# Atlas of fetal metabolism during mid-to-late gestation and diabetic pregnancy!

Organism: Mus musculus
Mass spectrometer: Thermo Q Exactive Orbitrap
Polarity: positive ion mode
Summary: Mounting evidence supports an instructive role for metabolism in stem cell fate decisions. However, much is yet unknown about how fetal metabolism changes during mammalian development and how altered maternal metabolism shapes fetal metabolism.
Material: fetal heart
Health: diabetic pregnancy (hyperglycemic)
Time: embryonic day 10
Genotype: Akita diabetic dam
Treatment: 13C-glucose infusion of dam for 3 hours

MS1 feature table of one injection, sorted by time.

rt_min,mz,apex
25.32,171.1205,7.6e3
25.32,135.1169,5.2e3
25.38,247.2266,4.8e3
25.38,251.1275,4.6e3
25.38,219.1955,4.5e3
25.38,190.1439,4.1e3
25.38,294.1332,4.0e3
25.38,140.0706,3.8e3
25.44,212.1276,3.3e4
25.44,285.1805,3.9e3
25.50,309.1806,4.1e3
25.50,361.1753,3.9e3
25.56,228.2685,9.4e3
25.62,202.2166,3.1e4
25.62,212.0618,2.7e4
25.62,318.9386,4.4e3
25.62,143.0703,4.0e3
25.68,268.1541,4.3e3
25.86,239.1289,5.4e3
25.86,209.1535,4.3e3
25.86,512.4153,4.0e3
25.86,299.1599,3.9e3
25.92,212.1284,3.4e4
25.92,79.0296,4.5e3
25.92,164.1364,4.2e3
25.98,338.3415,5.0e3
25.98,167.0817,4.3e3
25.98,204.0866,4.1e3
26.04,213.0944,1.7e4
26.04,149.0599,4.0e3
26.10,154.9903,2.4e4
26.10,214.2166,1.3e4
26.10,171.0884,1.0e4
26.10,200.2372,8.2e3
26.10,196.0170,7.7e3
26.10,193.1435,4.0e3
26.10,186.9526,3.8e3
26.16,158.1904,2.3e4
26.16,199.0969,4.4e3
26.16,194.1291,3.9e3
